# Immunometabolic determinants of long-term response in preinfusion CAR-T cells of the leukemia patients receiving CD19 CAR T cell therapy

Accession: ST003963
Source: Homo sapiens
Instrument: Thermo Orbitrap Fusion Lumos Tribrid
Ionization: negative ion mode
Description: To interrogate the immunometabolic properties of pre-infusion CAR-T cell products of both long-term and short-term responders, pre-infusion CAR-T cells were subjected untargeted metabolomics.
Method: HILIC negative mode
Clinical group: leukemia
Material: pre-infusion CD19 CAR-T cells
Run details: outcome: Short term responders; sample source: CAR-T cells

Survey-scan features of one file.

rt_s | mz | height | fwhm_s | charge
460 | 202.0353 | 5.0e4 | 6 | -
461 | 95.0251 | 1.2e5 | 6 | -
461 | 396.8763 | 7.1e4 | 27 | -
461 | 212.0653 | 3.7e4 | 7 | -
461 | 100.0040 | 1.5e5 | 170 | -
461 | 338.9639 | 1.2e5 | 28 | -
461 | 398.9304 | 6.3e4 | 21 | -
461 | 456.8432 | 5.8e4 | 23 | -
461 | 556.8565 | 3.4e4 | 18 | -
462 | 116.9286 | 2.2e5 | 12 | -
462 | 115.0401 | 2.1e5 | 7 | -
462 | 121.0295 | 2.1e5 | 5 | -
464 | 112.9993 | 2.8e5 | 35 | -
464 | 374.8943 | 2.3e5 | 24 | -
464 | 434.8612 | 1.6e5 | 21 | 1
464 | 95.0251 | 1.3e5 | 14 | -
464 | 202.0524 | 1.2e5 | 6 | -
464 | 314.8733 | 1.0e5 | 25 | -
464 | 201.6854 | 1.0e5 | 5 | -
464 | 332.8839 | 8.9e4 | 19 | -
464 | 474.8536 | 7.5e4 | 23 | 1
464 | 328.9588 | 6.4e4 | 26 | -
464 | 392.8507 | 6.4e4 | 16 | -
464 | 430.8355 | 5.1e4 | 25 | -
464 | 438.9233 | 4.9e4 | 27 | -
464 | 516.8098 | 4.2e4 | 25 | 1
464 | 494.8280 | 3.4e4 | 18 | -
464 | 416.8863 | 3.2e4 | 11 | -
464 | 314.9796 | 3.0e4 | 28 | -
465 | 142.0203 | 2.3e5 | 47 | -
465 | 394.9048 | 7.7e4 | 21 | 1
465 | 252.9785 | 6.9e4 | 32 | -
465 | 286.9507 | 4.2e4 | 54 | -
465 | 88.0040 | 2.2e5 | 27 | -
465 | 87.0088 | 1.8e5 | 37 | -
465 | 91.0302 | 1.3e5 | 3 | -
466 | 215.0172 | 3.8e4 | 8 | -
466 | 278.9973 | 7.0e4 | 30 | -
466 | 375.8941 | 5.4e4 | 22 | -
467 | 300.9917 | 6.9e4 | 5 | -
467 | 236.9993 | 4.1e4 | 3 | -
467 | 295.0046 | 3.8e4 | 23 | -
467 | 356.9203 | 3.1e4 | 20 | -
467 | 121.0445 | 2.6e5 | 24 | -
467 | 99.0088 | 9.2e4 | 9 | -
467 | 175.0247 | 8.9e4 | 10 | -
468 | 118.0509 | 1.4e5 | 3 | -
468 | 315.9275 | 9.0e4 | 26 | -
468 | 294.9423 | 3.5e4 | 21 | -
468 | 358.9746 | 3.4e4 | 20 | -
468 | 235.9207 | 3.4e4 | 18 | -
468 | 275.0683 | 3.3e4 | 4 | -
468 | 211.9307 | 3.2e4 | 23 | -
468 | 141.0230 | 7.2e4 | 15 | -
468 | 376.8920 | 3.8e4 | 24 | -
468 | 454.8720 | 3.1e4 | 29 | -
469 | 116.0254 | 2.0e5 | 12 | -
469 | 115.0400 | 1.9e5 | 5 | 1
469 | 91.0302 | 1.3e5 | 8 | -
469 | 254.9065 | 1.1e5 | 28 | -
469 | 167.0496 | 3.5e4 | 4 | -
469 | 364.8890 | 5.3e4 | 18 | -
469 | 210.9998 | 3.1e4 | 31 | -
470 | 111.0200 | 2.6e5 | 21 | -
470 | 141.0233 | 5.7e4 | 15 | -
470 | 194.9063 | 5.2e4 | 56 | -
470 | 391.9083 | 3.6e4 | 18 | -
470 | 246.9584 | 3.3e4 | 28 | -
471 | 374.0939 | 3.0e5 | 28 | -
471 | 372.1229 | 6.4e4 | 28 | -
471 | 430.1568 | 4.8e4 | 6 | -
471 | 350.0753 | 4.4e4 | 8 | -
472 | 94.9806 | 3.2e5 | 30 | -
472 | 133.0143 | 2.8e5 | 2 | -
472 | 118.0510 | 2.7e5 | 4 | 1
472 | 103.0037 | 2.4e5 | 2 | -
472 | 175.0247 | 1.8e5 | 2 | -
472 | 200.0549 | 4.8e4 | 7 | -
472 | 213.0378 | 3.5e4 | 13 | -
472 | 292.0161 | 5.8e4 | 9 | -
472 | 268.9011 | 4.3e4 | 21 | -
473 | 202.0548 | 2.3e5 | 3 | -
473 | 178.2933 | 1.0e5 | 5 | -
473 | 89.8135 | 5.9e4 | 5 | -
473 | 115.0150 | 4.6e4 | 73 | -
473 | 250.1446 | 4.3e4 | 87 | -
473 | 124.0040 | 3.5e4 | 17 | -
473 | 159.0301 | 3.1e4 | 15 | -
474 | 121.0295 | 1.9e5 | 13 | -
474 | 129.0558 | 1.8e5 | 5 | -
474 | 172.5379 | 4.6e4 | 7 | -
474 | 173.0337 | 4.8e4 | 11 | -
474 | 285.9996 | 4.5e4 | 29 | -
475 | 460.1674 | 2.4e5 | 6 | 1
475 | 343.0938 | 8.3e4 | 3 | -
475 | 587.1601 | 7.7e4 | 7 | -
475 | 345.0795 | 5.5e4 | 13 | -
475 | 199.0984 | 4.6e4 | 67 | -
475 | 375.0971 | 4.2e4 | 26 | -
475 | 579.2085 | 3.8e4 | 8 | -
475 | 341.9168 | 3.1e4 | 10 | -
475 | 514.1524 | 3.0e4 | 2 | -
475 | 116.0353 | 1.3e5 | 56 | -
475 | 202.1120 | 1.0e5 | 6 | -
475 | 202.4721 | 8.7e4 | 6 | -
475 | 462.0444 | 4.9e4 | 7 | -
475 | 404.1365 | 4.2e4 | 6 | -
475 | 431.1408 | 4.2e4 | 8 | -
476 | 175.0248 | 2.9e5 | 4 | -
476 | 417.1253 | 2.9e5 | 5 | 1
476 | 72.9931 | 2.2e5 | 3 | -
476 | 99.0088 | 1.6e5 | 10 | -
476 | 145.0506 | 1.2e5 | 75 | -
476 | 91.0302 | 1.2e5 | 3 | -
476 | 481.1179 | 1.0e5 | 5 | -
476 | 139.0013 | 8.2e4 | 3 | -
476 | 157.0121 | 4.1e4 | 2 | -
476 | 163.0252 | 3.0e4 | 5 | -
476 | 459.1358 | 3.2e5 | 3 | -
476 | 415.1096 | 2.1e5 | 8 | 1
476 | 765.2293 | 1.5e5 | 7 | 1
476 | 433.1200 | 1.5e5 | 4 | -
476 | 202.0517 | 1.1e5 | 7 | -
476 | 705.2078 | 1.1e5 | 7 | 1
476 | 539.0203 | 7.6e4 | 8 | 1
476 | 429.1253 | 6.2e4 | 6 | -
476 | 269.2122 | 6.0e4 | 113 | -
476 | 89.8136 | 5.5e4 | 14 | -
476 | 587.1191 | 3.9e4 | 10 | -
476 | 155.0094 | 3.8e4 | 6 | -
476 | 144.0302 | 3.5e4 | 75 | -
476 | 675.1977 | 3.3e4 | 7 | -
477 | 131.0350 | 2.4e5 | 37 | -
477 | 461.0428 | 2.3e5 | 8 | -
477 | 257.0279 | 1.8e5 | 4 | -
477 | 201.6841 | 1.7e5 | 7 | -
477 | 505.1154 | 1.6e5 | 10 | 1
477 | 202.0994 | 1.6e5 | 10 | -
477 | 445.1200 | 1.1e5 | 3 | -
477 | 199.0231 | 1.0e5 | 4 | -
477 | 387.1146 | 9.9e4 | 8 | -
477 | 399.1143 | 9.3e4 | 7 | -
477 | 363.0912 | 8.6e4 | 8 | -
477 | 565.1364 | 7.4e4 | 9 | 1
477 | 86.0248 | 5.5e4 | 5 | -
477 | 189.0402 | 5.5e4 | 10 | -
477 | 339.0938 | 5.4e4 | 6 | -
477 | 543.0461 | 5.0e4 | 9 | -
477 | 430.1206 | 4.4e4 | 8 | -
477 | 385.0989 | 4.2e4 | 11 | -
477 | 113.0608 | 4.1e4 | 100 | -
477 | 85.2787 | 3.8e4 | 8 | -
477 | 557.0309 | 3.7e4 | 8 | -
477 | 92.9749 | 3.4e4 | 103 | -
477 | 177.0406 | 3.2e4 | 12 | -
478 | 202.1056 | 1.1e5 | 8 | -
478 | 202.0487 | 1.0e5 | 9 | -
478 | 293.1758 | 9.1e4 | 85 | -
478 | 479.0530 | 6.2e4 | 8 | -
478 | 73.0295 | 2.8e5 | 2 | -
478 | 202.0962 | 2.6e5 | 11 | -
478 | 115.0401 | 2.2e5 | 20 | -
478 | 201.3523 | 1.2e5 | 7 | -
478 | 202.0404 | 1.2e5 | 3 | -
478 | 202.8092 | 1.2e5 | 7 | -
478 | 74.0247 | 1.2e5 | 18 | -
478 | 202.4761 | 1.1e5 | 3 | -
478 | 653.2156 | 8.4e4 | 8 | -
478 | 383.0653 | 6.9e4 | 8 | -
478 | 719.2022 | 6.3e4 | 6 | -
478 | 459.0888 | 6.2e4 | 6 | -
478 | 399.0679 | 5.9e4 | 5 | -
478 | 236.1055 | 3.6e4 | 69 | -
478 | 375.0706 | 3.5e4 | 7 | -
479 | 121.0445 | 2.6e5 | 2 | 1
479 | 344.1169 | 7.6e4 | 7 | -
479 | 85.2771 | 4.4e4 | 8 | -
479 | 287.9761 | 3.3e4 | 11 | -
479 | 341.0894 | 1.6e5 | 7 | -
479 | 202.1024 | 1.5e5 | 13 | -
479 | 455.1021 | 8.9e4 | 8 | -
479 | 465.0681 | 4.7e4 | 8 | -
479 | 455.0495 | 3.1e4 | 9 | -
480 | 439.0860 | 1.4e5 | 8 | -
480 | 178.2905 | 7.2e4 | 7 | -
480 | 579.0127 | 3.7e4 | 10 | -
480 | 503.0892 | 3.2e4 | 7 | -
480 | 121.0445 | 2.8e5 | 21 | 1
480 | 72.9931 | 1.8e5 | 4 | -
480 | 202.4741 | 1.3e5 | 4 | -
480 | 173.0455 | 6.1e4 | 58 | -
480 | 145.0144 | 4.3e4 | 4 | -
481 | 103.0037 | 2.1e5 | 2 | -
481 | 202.0453 | 1.2e5 | 5 | -
481 | 201.6809 | 6.7e4 | 4 | -
482 | 242.1761 | 4.8e4 | 77 | -
482 | 367.0613 | 4.8e4 | 13 | -
483 | 211.9307 | 4.6e4 | 36 | -
483 | 161.0091 | 4.5e4 | 7 | -
483 | 201.9866 | 3.2e4 | 10 | -
